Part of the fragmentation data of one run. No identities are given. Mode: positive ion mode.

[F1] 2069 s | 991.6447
{"msms": [[948.6081, 42], [947.7170, 58], [903.7064, 64], [859.6397, 46], [815.5615, 29], [768.5256, 24], [767.6191, 79], [727.5112, 36], [679.5350, 31], [665.5168, 32], [661.5585, 27], [639.5274, 33], [617.2620, 48], [573.3818, 62], [533.2169, 28], [529.3643, 62], [485.4335, 76], [443.3836, 21], [441.4379, 62], [399.3465, 23], [397.2193, 64], [358.4108, 19], [357.2599, 100], [353.3760, 73], [313.3603, 83], [309.3145, 90], [265.1442, 71], [221.1515, 33]]}

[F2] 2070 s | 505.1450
{"msms": [[483.1775, 11], [460.9899, 9], [393.4729, 26], [392.7721, 82], [384.4102, 100], [363.7810, 16], [357.3551, 9], [353.1783, 5], [341.9654, 20], [319.9275, 15], [313.2017, 9], [309.3102, 6], [295.6778, 6], [273.8737, 8], [265.2310, 7], [251.7702, 20], [243.2164, 18], [229.7945, 17], [221.2827, 20], [177.1336, 10], [133.1280, 14]]}

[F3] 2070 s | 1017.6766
{"msms": [[973.6846, 80], [930.7310, 28], [929.6553, 60], [885.7768, 29], [823.4042, 17], [797.6790, 26], [768.5029, 17], [767.5569, 87], [691.6303, 16], [661.5002, 26], [645.6689, 23], [617.4584, 21], [573.3796, 39], [558.9151, 20], [530.4218, 23], [529.4604, 53], [515.4967, 17], [485.3117, 49], [471.5728, 30], [442.2338, 17], [441.4007, 41], [397.3372, 39], [383.2668, 100], [353.3516, 55], [309.3361, 71], [265.2075, 31], [223.2129, 19], [221.1541, 28]]}

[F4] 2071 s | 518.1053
{"msms": [[509.5038, 5], [503.2925, 8], [474.0667, 5], [393.8946, 6], [392.9296, 100], [384.4497, 86], [353.2832, 4], [340.1814, 5], [339.1962, 4], [295.8809, 8], [265.2656, 7], [243.2084, 16], [229.7614, 13], [221.1722, 15], [207.8047, 11], [199.2228, 7], [177.1772, 6], [133.1038, 9]]}

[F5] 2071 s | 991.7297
{"msms": [[973.4800, 17], [947.6990, 94], [904.7051, 20], [903.7705, 52], [859.6000, 35], [815.5795, 23], [797.4655, 19], [771.6539, 29], [768.6003, 25], [767.5093, 75], [709.2665, 20], [705.5031, 22], [679.5452, 18], [665.4177, 23], [621.3552, 21], [617.3171, 23], [573.3768, 35], [529.5035, 48], [485.3661, 75], [441.3595, 41], [397.2299, 49], [357.4037, 71], [356.7710, 24], [355.3427, 17], [353.2377, 82], [309.2357, 100], [265.2239, 64], [221.2366, 29]]}

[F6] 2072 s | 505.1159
{"msms": [[496.5168, 18], [482.8778, 7], [461.0839, 9], [393.4572, 32], [392.7430, 75], [384.3881, 100], [375.4048, 4], [364.0357, 16], [357.2098, 15], [353.2963, 4], [341.9543, 23], [319.8721, 16], [313.2549, 13], [295.6877, 6], [273.7168, 10], [265.1267, 9], [251.7614, 15], [243.1957, 16], [229.7508, 13], [221.2728, 22], [199.8870, 4], [199.1456, 11], [177.1475, 13]]}

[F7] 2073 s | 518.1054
{"msms": [[503.4215, 6], [496.1399, 9], [474.1862, 5], [393.4677, 30], [392.8430, 100], [384.9122, 28], [384.2455, 64], [376.9131, 8], [354.6686, 5], [353.3027, 4], [339.3740, 7], [273.8747, 12], [265.2546, 6], [251.7877, 24], [243.3033, 11], [221.2207, 16], [207.7768, 11], [199.2402, 11], [177.1838, 8], [133.1353, 9]]}

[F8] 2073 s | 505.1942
{"msms": [[496.9815, 5], [496.3337, 19], [483.1031, 13], [461.1479, 13], [393.9548, 7], [392.9499, 100], [385.8937, 5], [384.9808, 39], [384.2666, 76], [363.9604, 18], [357.2918, 13], [353.2899, 5], [341.7812, 14], [319.7605, 10], [313.3487, 10], [309.2867, 5], [287.1845, 7], [277.2727, 7], [273.8090, 11], [265.2289, 7], [251.7605, 26], [229.7447, 16], [221.1690, 20], [207.7829, 13], [199.2491, 9], [177.1804, 11]]}

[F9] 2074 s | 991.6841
{"msms": [[947.8286, 35], [904.4080, 21], [903.6224, 58], [859.6866, 19], [815.7257, 18], [797.4756, 18], [771.4985, 25], [768.6053, 21], [767.4924, 97], [749.5955, 18], [727.6188, 17], [705.5892, 16], [639.6541, 17], [617.4119, 26], [573.4554, 21], [529.3920, 29], [489.5633, 27], [485.3420, 54], [441.1290, 56], [400.8340, 17], [397.4567, 44], [357.4088, 100], [355.2180, 16], [353.2632, 54], [313.2382, 42], [309.3744, 64], [265.2350, 38], [221.1825, 23]]}

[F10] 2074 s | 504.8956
{"msms": [[496.5460, 9], [483.6746, 5], [482.9622, 8], [460.8247, 7], [392.7918, 67], [384.4264, 100], [363.9560, 17], [357.2281, 15], [353.2136, 4], [341.9443, 21], [319.9250, 13], [313.3496, 12], [309.2944, 5], [273.7133, 9], [265.1588, 11], [251.8085, 19], [243.1965, 9], [221.2631, 19], [199.1998, 10], [177.2195, 13]]}

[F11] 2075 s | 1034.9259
{"msms": [[1018.6904, 49], [1017.6296, 100], [1015.7580, 13], [397.2263, 4], [353.3590, 4], [309.2345, 4], [265.2881, 4]]}

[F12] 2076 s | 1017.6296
{"msms": [[1015.2131, 19], [974.6592, 29], [973.5242, 56], [930.8642, 17], [929.6133, 40], [885.7175, 16], [768.4482, 20], [767.4780, 100], [733.6780, 16], [709.6392, 21], [679.4395, 28], [665.3942, 22], [661.7374, 16], [617.3765, 27], [603.3489, 19], [573.4878, 16], [557.2171, 20], [529.3608, 81], [485.3480, 35], [441.4084, 58], [399.3400, 18], [397.2810, 63], [383.4367, 44], [381.3676, 24], [353.2363, 40], [309.2916, 56], [265.2728, 52], [221.2039, 24]]}

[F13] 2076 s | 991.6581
{"msms": [[948.7194, 28], [947.7095, 68], [904.5657, 25], [903.7988, 100], [885.4614, 20], [859.5862, 16], [815.6765, 26], [768.4366, 29], [767.4843, 91], [665.4986, 24], [661.5633, 31], [639.4824, 31], [621.2812, 19], [617.3815, 25], [577.2742, 33], [573.3867, 39], [529.3203, 57], [485.2675, 68], [441.4077, 73], [401.4537, 17], [397.3580, 51], [357.2884, 88], [355.3680, 16], [353.3078, 64], [313.3785, 58], [309.2719, 69], [265.2118, 46], [221.1583, 32]]}

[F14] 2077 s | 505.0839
{"msms": [[496.3763, 14], [483.1429, 9], [461.0426, 10], [408.0751, 4], [393.9874, 5], [392.9278, 90], [384.4745, 100], [363.9286, 17], [357.2566, 12], [353.2832, 5], [342.4124, 5], [341.7259, 17], [319.7271, 10], [313.3203, 11], [309.2215, 4], [295.8401, 6], [273.6949, 7], [265.2718, 10], [243.8899, 4], [243.1764, 13], [221.1426, 16], [177.2228, 9], [133.1351, 11]]}

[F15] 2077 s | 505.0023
{"msms": [[496.5818, 14], [495.8615, 4], [483.0357, 10], [460.8692, 6], [408.0133, 5], [393.4845, 34], [392.7661, 62], [384.4374, 100], [363.9915, 19], [357.2716, 13], [341.9678, 20], [340.0460, 4], [319.9381, 16], [313.2878, 11], [309.2693, 4], [295.6749, 4], [287.1158, 5], [277.1812, 14], [274.3078, 4], [265.1293, 11], [251.7360, 20], [249.2369, 4], [229.7906, 16], [221.2035, 19], [199.2374, 11], [177.1248, 11], [133.1127, 16]]}

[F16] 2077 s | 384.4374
{"msms": [[362.4116, 19], [341.3143, 6], [340.3499, 24], [338.4055, 13], [318.9828, 4], [309.1067, 5], [287.2055, 13], [243.7936, 12], [243.1176, 77], [222.2755, 5], [221.2556, 100], [177.1554, 52], [133.1443, 36]]}

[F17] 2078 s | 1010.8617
{"msms": [[993.7458, 18], [992.6904, 54], [991.7350, 100], [767.5953, 5], [357.2391, 5], [353.2933, 4], [313.3680, 4], [309.2000, 4]]}

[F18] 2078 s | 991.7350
{"msms": [[948.7803, 23], [947.7316, 78], [904.6161, 17], [903.5280, 52], [859.6021, 30], [771.5831, 20], [768.5759, 25], [767.6257, 84], [727.7167, 26], [705.3409, 19], [665.4839, 21], [661.4003, 19], [617.4402, 24], [595.5989, 15], [573.3513, 35], [551.6081, 14], [529.3711, 25], [485.3738, 52], [441.1819, 54], [397.3818, 53], [357.3664, 98], [353.2533, 57], [313.2785, 100], [311.1627, 15], [309.2519, 40], [265.2416, 69], [223.2009, 16], [221.1698, 18]]}

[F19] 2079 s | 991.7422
{"msms": [[948.6910, 25], [947.6611, 52], [904.7921, 30], [903.7375, 52], [885.4886, 20], [859.5074, 22], [815.6254, 18], [797.3790, 19], [771.4203, 23], [767.5969, 100], [727.6551, 20], [709.2648, 19], [683.7023, 28], [661.3445, 18], [617.4869, 27], [577.3799, 22], [573.4355, 22], [529.2933, 33], [485.4179, 46], [441.3429, 45], [397.2805, 52], [357.2694, 80], [353.3403, 56], [313.3881, 61], [311.2891, 21], [309.1254, 59], [265.3106, 44], [221.1148, 33]]}

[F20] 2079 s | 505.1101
{"msms": [[496.5137, 16], [483.1085, 12], [461.2070, 9], [392.9013, 97], [385.7028, 10], [384.4607, 100], [363.9501, 18], [357.2019, 14], [353.3999, 5], [341.7915, 16], [319.7344, 10], [313.3699, 9], [309.0724, 6], [295.7126, 4], [273.8826, 10], [265.2867, 9], [251.7513, 22], [243.2321, 15], [221.2060, 22], [199.2203, 8], [177.1304, 10]]}

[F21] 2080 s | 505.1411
{"msms": [[496.6657, 15], [495.9460, 9], [483.0940, 12], [461.1021, 12], [394.0625, 5], [392.9557, 100], [386.0777, 7], [385.0035, 31], [384.2901, 80], [364.0255, 17], [357.2330, 10], [353.3801, 5], [341.9124, 20], [319.9602, 15], [313.3532, 9], [309.3327, 6], [287.1160, 4], [277.2820, 9], [273.8701, 12], [265.2951, 11], [251.8019, 18], [249.2497, 5], [221.2419, 24], [199.2151, 11], [177.1443, 12], [133.1250, 13]]}

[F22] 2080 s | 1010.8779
{"msms": [[994.7755, 5], [993.6666, 15], [992.7209, 52], [991.7050, 100], [357.4042, 5], [313.2550, 4]]}

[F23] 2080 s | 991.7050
{"msms": [[973.4829, 20], [948.6686, 27], [947.6453, 61], [903.5650, 55], [860.7026, 13], [859.6430, 30], [815.7689, 15], [797.6403, 13], [771.6278, 17], [767.4846, 100], [727.6517, 13], [661.4627, 26], [621.3432, 26], [617.3752, 19], [595.6528, 16], [573.4862, 27], [529.3912, 36], [485.3465, 37], [441.3104, 31], [397.3409, 35], [358.3657, 21], [357.2529, 88], [355.3719, 18], [353.3334, 64], [313.2302, 70], [309.3457, 42], [265.1438, 53], [221.1260, 21]]}

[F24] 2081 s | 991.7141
{"msms": [[948.7767, 29], [947.7054, 55], [904.7837, 20], [903.5750, 71], [859.6413, 15], [768.6397, 27], [767.5905, 77], [753.4472, 22], [727.5812, 20], [709.6108, 24], [683.5212, 22], [661.4357, 45], [639.4907, 16], [621.4549, 26], [617.4504, 16], [573.3207, 48], [530.5050, 16], [529.4124, 48], [485.3505, 55], [442.8021, 23], [441.4116, 33], [397.3841, 58], [357.2177, 73], [353.2250, 47], [313.2355, 62], [309.3524, 100], [265.2777, 66], [221.2506, 36]]}

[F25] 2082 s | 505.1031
{"msms": [[496.5055, 13], [483.7209, 5], [482.9682, 8], [461.0406, 10], [393.8611, 4], [392.9203, 100], [384.9268, 34], [384.2569, 75], [363.9823, 21], [357.2298, 13], [341.7714, 21], [319.8765, 13], [313.3376, 14], [309.2321, 6], [295.7188, 10], [287.3163, 4], [273.7424, 8], [243.2753, 13], [221.1701, 18], [207.7951, 11], [199.1241, 11], [177.2069, 12]]}

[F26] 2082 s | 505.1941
{"msms": [[496.4996, 19], [482.8866, 7], [461.0904, 8], [459.3160, 4], [393.8810, 7], [392.9494, 92], [384.4536, 100], [375.3409, 5], [364.0042, 17], [357.2739, 10], [353.3134, 4], [341.9647, 18], [319.7306, 10], [313.3557, 11], [309.2201, 5], [295.8060, 6], [277.2117, 7], [273.8559, 10], [265.3052, 10], [251.7830, 22], [229.7838, 14], [199.2092, 10], [177.1111, 10]]}

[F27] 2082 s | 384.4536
{"msms": [[363.0589, 7], [362.2115, 22], [353.4246, 4], [340.3643, 14], [339.7188, 6], [287.2596, 7], [265.3312, 32], [243.2849, 80], [199.2083, 100], [195.1887, 6], [177.1883, 46], [89.0664, 11]]}

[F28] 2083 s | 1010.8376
{"msms": [[993.6810, 15], [992.6924, 48], [991.7171, 100], [357.3670, 5], [309.2302, 4]]}

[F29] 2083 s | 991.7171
{"msms": [[948.6104, 20], [947.7341, 38], [904.7698, 18], [903.6819, 49], [885.3693, 20], [815.5911, 18], [771.6662, 18], [767.5244, 84], [753.7033, 15], [727.5093, 27], [709.4711, 17], [705.5305, 15], [683.6286, 17], [661.5468, 27], [639.5565, 32], [621.4462, 27], [617.3252, 30], [574.4000, 15], [573.4351, 34], [529.3893, 43], [485.3223, 60], [441.3975, 47], [397.2772, 39], [357.2768, 100], [353.2905, 62], [309.2859, 48], [265.1546, 42], [221.1899, 40]]}

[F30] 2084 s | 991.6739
{"msms": [[973.6235, 20], [947.7706, 66], [904.8113, 23], [903.6605, 67], [859.5837, 19], [797.7064, 18], [771.4281, 17], [768.5958, 22], [767.6428, 63], [727.5427, 19], [709.2733, 29], [683.6917, 22], [661.4371, 25], [639.4152, 20], [617.2955, 36], [573.4588, 42], [529.4086, 36], [485.3766, 28], [441.3555, 45], [397.3040, 71], [358.1419, 33], [357.3450, 92], [353.3260, 79], [313.3848, 100], [309.2681, 62], [265.2089, 65], [221.2077, 39], [219.2740, 23]]}

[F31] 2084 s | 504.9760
{"msms": [[496.9847, 4], [496.3356, 10], [483.1287, 13], [461.0187, 10], [393.8812, 5], [392.9482, 77], [384.4431, 100], [363.8205, 16], [357.2540, 9], [353.2012, 5], [341.9581, 19], [319.7223, 11], [313.3021, 10], [309.2880, 6], [295.8713, 9], [273.7091, 7], [265.2203, 11], [243.2746, 14], [221.2576, 16], [207.8137, 10], [199.2250, 8], [177.1861, 8], [133.1474, 13]]}

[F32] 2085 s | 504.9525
{"msms": [[497.1444, 5], [496.2941, 16], [483.1606, 11], [461.1826, 9], [393.9477, 6], [392.9538, 100], [385.4227, 10], [375.4226, 4], [364.4120, 8], [363.7444, 12], [357.3207, 12], [341.7828, 17], [320.0328, 19], [313.3247, 13], [309.2751, 6], [295.7876, 6], [287.2509, 5], [277.2201, 12], [265.2830, 13], [252.2883, 5], [249.2071, 6], [243.2687, 16], [229.8323, 18], [221.9388, 5], [221.1957, 20], [207.7845, 12], [177.1541, 14], [133.1143, 15]]}

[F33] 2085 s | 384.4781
{"msms": [[362.9368, 4], [362.2794, 25], [309.1891, 4], [287.1782, 5], [265.2859, 26], [222.2694, 6], [221.2412, 100], [199.7900, 12], [199.1454, 65], [177.2258, 53], [133.1325, 35]]}

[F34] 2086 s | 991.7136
{"msms": [[948.8157, 26], [947.7170, 93], [904.5897, 29], [903.6522, 81], [885.5366, 26], [859.5026, 29], [815.5510, 23], [771.6255, 48], [768.6756, 21], [767.5040, 99], [749.5390, 28], [727.7379, 25], [705.3049, 24], [617.4584, 48], [573.3129, 28], [529.4915, 31], [485.3268, 21], [441.4619, 36], [397.3150, 45], [357.3351, 100], [355.2354, 24], [353.3492, 60], [313.3332, 99], [309.3189, 82], [267.2925, 25], [265.1519, 52], [223.2838, 26], [221.1475, 33]]}

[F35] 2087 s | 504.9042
{"msms": [[496.4134, 14], [482.9302, 9], [461.4708, 6], [460.8424, 8], [392.7838, 74], [384.4283, 100], [363.7556, 14], [357.2781, 10], [353.2607, 5], [341.9572, 19], [319.9133, 14], [313.2647, 11], [309.1593, 5], [295.7144, 8], [286.9797, 5], [273.8404, 11], [265.2098, 8], [251.7735, 18], [221.2282, 22], [177.1523, 13], [133.0962, 13]]}

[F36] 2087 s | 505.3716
{"msms": [[497.0913, 6], [496.3310, 11], [483.0629, 10], [461.5453, 4], [460.8508, 5], [394.0154, 5], [393.3532, 24], [392.7497, 60], [384.4626, 100], [363.7338, 10], [357.2873, 11], [353.1350, 4], [341.9590, 18], [319.9894, 16], [313.3194, 9], [309.2554, 7], [277.2046, 6], [273.7267, 7], [265.2255, 11], [229.8071, 16], [207.7642, 12], [177.1993, 13], [133.1121, 12]]}

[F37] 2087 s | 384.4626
{"msms": [[362.4330, 35], [341.7508, 6], [287.2872, 8], [265.8523, 13], [265.1664, 26], [222.1865, 11], [221.2015, 100], [199.8802, 15], [199.1594, 95], [177.2152, 56], [133.0794, 46]]}

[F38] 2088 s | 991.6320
{"msms": [[948.8671, 19], [947.6502, 54], [904.5845, 17], [903.6599, 59], [885.5669, 19], [859.5524, 39], [815.6956, 24], [797.3655, 13], [771.7539, 22], [768.4820, 13], [767.4384, 100], [727.6436, 13], [679.3878, 13], [661.4471, 19], [617.3029, 25], [595.3975, 14], [573.4156, 29], [529.5026, 27], [485.3563, 23], [442.0930, 13], [441.2707, 23], [399.3178, 19], [397.3461, 52], [357.3471, 88], [353.2130, 33], [313.2629, 63], [267.3354, 13], [265.2095, 35]]}

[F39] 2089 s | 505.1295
{"msms": [[496.5211, 15], [482.8917, 7], [461.0609, 10], [392.9178, 100], [385.4581, 11], [384.3965, 97], [363.7371, 15], [357.1942, 9], [341.9648, 18], [319.9444, 13], [309.2290, 4], [273.8872, 10], [265.2459, 9], [251.8013, 18], [243.3057, 13], [221.1931, 18], [199.0985, 9], [177.1323, 12]]}

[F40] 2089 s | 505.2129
{"msms": [[497.0580, 5], [496.3807, 18], [483.0774, 8], [460.8459, 7], [393.8937, 5], [392.9302, 82], [384.4516, 100], [363.8469, 13], [357.2730, 11], [341.9221, 17], [319.9632, 11], [313.2030, 10], [309.3075, 6], [277.1178, 9], [273.7787, 11], [265.1021, 6], [251.8398, 17], [249.1055, 6], [229.7696, 18], [221.2528, 18], [207.7775, 10], [177.1797, 12], [133.1520, 13]]}

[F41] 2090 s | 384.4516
{"msms": [[362.9534, 15], [362.3238, 37], [341.2256, 4], [340.2132, 39], [332.8674, 4], [309.2983, 9], [287.1787, 21], [267.2889, 4], [265.2670, 36], [243.9212, 12], [243.1133, 100], [155.2044, 9], [146.1611, 5], [133.1552, 70], [102.0206, 6]]}

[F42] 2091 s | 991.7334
{"msms": [[947.7173, 68], [904.7359, 27], [903.6943, 78], [859.7081, 35], [771.5120, 26], [768.5206, 18], [767.5386, 100], [753.7304, 23], [727.7173, 18], [709.4803, 23], [705.3740, 19], [683.5842, 33], [661.6066, 24], [639.6071, 34], [617.1876, 26], [573.4650, 38], [529.3082, 53], [485.3881, 39], [441.3738, 61], [399.3964, 25], [397.3595, 61], [357.3192, 91], [353.3412, 61], [313.3777, 64], [311.3226, 25], [309.2420, 49], [265.3228, 53], [221.1820, 21]]}

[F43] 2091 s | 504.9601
{"msms": [[496.6673, 18], [483.0694, 13], [461.5079, 5], [460.8200, 7], [407.9191, 5], [392.9246, 100], [386.0788, 4], [384.9827, 28], [384.2885, 86], [375.4319, 4], [363.9596, 22], [357.3954, 11], [341.7260, 15], [319.9004, 11], [313.2850, 8], [295.7646, 5], [287.3552, 6], [265.2834, 12], [243.8179, 5], [243.1861, 12], [229.7680, 17], [221.1705, 17], [207.7713, 11], [199.2360, 14], [177.2162, 10], [133.1207, 12]]}

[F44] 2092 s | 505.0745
{"msms": [[496.5036, 32], [483.1038, 14], [460.8170, 10], [394.0265, 7], [392.9497, 100], [385.8156, 8], [385.0011, 36], [384.3059, 74], [363.9366, 19], [357.2300, 12], [353.3465, 4], [341.8306, 17], [319.9509, 14], [309.1631, 7], [278.2254, 5], [277.2446, 22], [273.8600, 9], [265.2549, 11], [252.2302, 4], [249.2908, 10], [221.2006, 20], [199.1577, 12], [177.0703, 12], [133.1273, 14]]}

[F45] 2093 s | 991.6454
{"msms": [[973.7232, 23], [948.6210, 32], [947.6605, 68], [904.7107, 25], [903.6998, 79], [859.5192, 27], [768.4503, 19], [767.5035, 100], [727.4619, 35], [683.6845, 31], [661.4709, 27], [621.4413, 23], [617.4330, 31], [577.1081, 23], [573.5172, 42], [529.3966, 33], [485.3739, 66], [441.3214, 41], [397.3744, 75], [358.2966, 21], [357.3026, 80], [355.3414, 19], [353.3788, 46], [313.3630, 74], [309.2926, 74], [307.2060, 24], [265.1848, 45], [221.2758, 23]]}

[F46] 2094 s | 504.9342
{"msms": [[496.5441, 15], [483.5570, 6], [482.8841, 8], [460.8869, 7], [397.2837, 4], [392.8894, 100], [384.4624, 96], [375.3767, 5], [363.8752, 27], [357.3198, 11], [353.2921, 6], [341.9598, 22], [319.9048, 13], [313.2114, 10], [309.2986, 6], [265.2478, 12], [251.7998, 23], [243.1749, 13], [229.7846, 23], [221.2044, 22], [177.1530, 14], [133.1697, 12]]}

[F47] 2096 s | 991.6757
{"msms": [[973.5405, 18], [948.7647, 17], [947.7038, 61], [904.7427, 24], [903.6924, 21], [859.6217, 24], [768.5367, 18], [767.5450, 63], [727.7449, 15], [683.5853, 16], [680.0288, 14], [661.4214, 21], [639.4338, 15], [617.5165, 17], [595.4360, 14], [573.2940, 38], [533.2005, 16], [529.3787, 46], [485.4385, 40], [441.3777, 64], [397.4592, 53], [357.3660, 100], [355.3926, 20], [353.3188, 79], [313.3454, 39], [311.3757, 20], [265.2545, 45], [221.1376, 31]]}

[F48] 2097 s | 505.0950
{"msms": [[496.5045, 15], [483.1631, 7], [476.4167, 4], [460.8242, 10], [393.4458, 28], [392.7772, 77], [384.4403, 100], [375.3832, 4], [363.9000, 19], [357.2840, 13], [353.3548, 4], [341.9663, 17], [320.0406, 17], [309.2412, 6], [295.6975, 4], [273.8595, 10], [265.2179, 11], [251.7694, 22], [221.2525, 19], [177.1779, 15], [133.1065, 12]]}

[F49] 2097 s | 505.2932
{"msms": [[497.1742, 9], [496.3767, 32], [487.2968, 5], [483.1666, 13], [460.8605, 7], [393.9764, 11], [392.9704, 100], [385.9882, 7], [384.9724, 41], [384.2924, 84], [363.7801, 20], [357.1864, 12], [353.2178, 5], [342.4226, 6], [341.7806, 18], [319.9717, 22], [313.3831, 14], [309.2274, 6], [295.8809, 7], [277.2637, 18], [265.2808, 12], [251.7721, 25], [249.1803, 10], [229.8025, 19], [221.0840, 24], [199.0862, 10], [177.2157, 15], [133.1310, 15]]}

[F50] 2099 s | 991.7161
{"msms": [[948.7017, 24], [947.6481, 64], [904.7006, 28], [903.6736, 73], [885.5747, 21], [859.4561, 28], [841.3499, 22], [815.6492, 23], [797.7031, 35], [771.4898, 24], [767.6153, 100], [679.5723, 40], [661.4736, 35], [639.6153, 40], [595.3716, 21], [573.4167, 49], [529.3511, 33], [485.3226, 46], [441.3907, 57], [397.1977, 40], [357.2795, 92], [355.3571, 22], [353.3295, 69], [314.3828, 25], [311.1735, 23], [309.2921, 70], [265.3002, 76], [221.1475, 43]]}

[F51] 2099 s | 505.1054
{"msms": [[496.2820, 18], [483.2921, 9], [476.3419, 4], [461.0849, 11], [407.9323, 4], [393.8560, 5], [392.9404, 94], [384.4685, 100], [363.9110, 22], [357.2627, 13], [353.2845, 5], [341.8167, 18], [319.7653, 10], [313.3466, 9], [309.2390, 5], [295.8686, 8], [265.2608, 12], [251.7641, 18], [243.2146, 14], [229.8568, 15], [221.2508, 22], [207.8003, 10], [199.1964, 9], [133.1758, 10]]}

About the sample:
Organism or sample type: Natrarchaeobius haloalkaliphilus
Acquired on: LTQ XL
Sample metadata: material: archaeal biomass lipid extract; setting: hypersaline lake isolate
Project: Lipidome of archaea From Hypersaline Lakes2
Keywords: amylolytic natronoarchaea, sulfur-respiring haloarchaea, hypersaline lakes, lipids, archaea
